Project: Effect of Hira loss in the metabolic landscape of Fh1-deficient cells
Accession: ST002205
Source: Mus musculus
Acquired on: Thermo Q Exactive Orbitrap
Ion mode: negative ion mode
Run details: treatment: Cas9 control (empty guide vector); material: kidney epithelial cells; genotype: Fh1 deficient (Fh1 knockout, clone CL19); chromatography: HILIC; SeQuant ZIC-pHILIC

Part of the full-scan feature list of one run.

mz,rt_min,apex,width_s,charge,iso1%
137.025,2.53,2.8e5,6,-,-
262.145,2.53,1.6e5,37,-,-
247.138,2.53,1.1e5,27,-,-
361.261,2.53,1.1e5,20,-,-
336.147,2.53,1.1e5,8,-,-
833.613,2.53,1.0e5,9,-,-
185.996,2.53,9.7e4,5,-,-
266.152,2.53,8.6e4,11,-,-
738.510,2.53,8.4e4,6,-,-
99.020,2.53,8.2e4,20,-,-
533.390,2.53,8.1e4,8,-,-
169.124,2.53,7.7e4,41,-,-
280.120,2.53,7.7e4,16,-,-
305.177,2.53,7.5e4,15,-,-
791.529,2.53,7.1e4,8,-,-
806.593,2.55,8.3e5,11,1,45
116.929,2.55,5.1e5,26,-,-
328.156,2.55,4.3e5,33,-,-
794.556,2.55,3.7e5,14,1,41
778.562,2.55,3.7e5,9,1,42
194.119,2.55,3.3e5,9,-,-
325.157,2.55,3.1e5,16,-,-
311.170,2.55,2.7e5,13,-,-
206.047,2.55,2.5e5,79,-,-
275.093,2.55,2.3e5,17,1,27
874.620,2.55,2.2e5,7,1,49
317.140,2.55,2.1e5,20,-,-
261.114,2.55,2.0e5,22,-,-
198.955,2.55,1.5e5,12,-,-
761.548,2.55,1.5e5,8,1,59
780.576,2.55,1.5e5,8,-,-
273.077,2.55,1.4e5,12,-,-
267.110,2.55,1.4e5,9,-,-
132.868,2.55,1.2e5,13,-,-
760.515,2.55,1.1e5,29,-,-
871.657,2.55,1.1e5,9,-,-
845.640,2.55,1.1e5,6,-,-
272.094,2.55,9.7e4,18,-,-
117.929,2.55,9.6e4,8,-,-
492.348,2.55,9.5e4,8,-,-
856.609,2.55,9.3e4,9,-,-
776.546,2.55,8.7e4,8,-,-
91.178,2.55,8.0e4,7,-,-
312.146,2.55,8.0e4,13,-,-
283.120,2.55,8.0e4,18,-,-
236.106,2.55,7.8e4,14,-,-
873.607,2.55,7.3e4,15,-,-
742.542,2.55,7.2e4,15,-,-
225.077,2.57,9.9e5,9,-,-
386.183,2.57,8.3e5,8,1,24
227.093,2.57,8.1e5,7,-,-
114.936,2.57,6.4e5,7,-,-
582.343,2.57,5.7e5,5,-,-
239.093,2.57,5.7e5,18,-,-
584.359,2.57,5.3e5,6,-,-
210.077,2.57,5.0e5,8,-,-
152.072,2.57,4.8e5,7,-,-
252.136,2.57,4.6e5,6,-,-
464.316,2.57,3.9e5,6,-,-
351.146,2.57,2.7e5,7,-,-
873.672,2.57,2.6e5,8,1,42
83.025,2.57,2.5e5,10,-,-
130.931,2.57,2.1e5,9,-,-
325.185,2.57,1.9e5,23,-,-
461.161,2.57,1.9e5,40,-,-
270.099,2.57,1.8e5,20,-,-
197.082,2.57,1.7e5,10,-,-
210.114,2.57,1.6e5,19,-,-
255.088,2.57,1.6e5,10,-,-
385.151,2.57,1.5e5,9,-,-
219.114,2.57,1.4e5,9,-,-
735.532,2.57,1.2e5,9,-,-
181.087,2.57,1.1e5,12,-,-
673.483,2.57,9.4e4,12,-,-
436.284,2.59,1.0e6,5,-,-
597.306,2.59,9.0e5,3,-,-
254.104,2.59,8.3e5,5,-,-
480.311,2.59,5.0e5,5,-,-
260.130,2.59,4.9e5,5,-,-
621.306,2.59,4.6e5,5,-,-
224.093,2.59,4.6e5,6,-,-
131.072,2.59,4.5e5,5,-,-
193.051,2.59,4.0e5,7,-,-
205.051,2.59,3.6e5,5,-,-
109.041,2.59,3.3e5,35,-,-
317.125,2.59,2.5e5,6,-,-
113.061,2.59,2.1e5,10,-,-
164.036,2.59,1.9e5,49,-,-
133.052,2.59,1.8e5,8,-,-
111.045,2.59,1.8e5,12,-,-
134.036,2.59,1.7e5,7,-,-
326.125,2.59,1.6e5,6,-,-
788.547,2.59,1.5e5,13,-,-
223.109,2.59,1.5e5,6,-,-
149.061,2.59,1.5e5,9,-,-
79.956,2.59,1.5e5,9,-,-
196.062,2.59,1.5e5,9,-,-
132.057,2.59,1.4e5,10,-,-
198.078,2.59,1.4e5,6,-,-
196.098,2.59,1.3e5,10,-,-
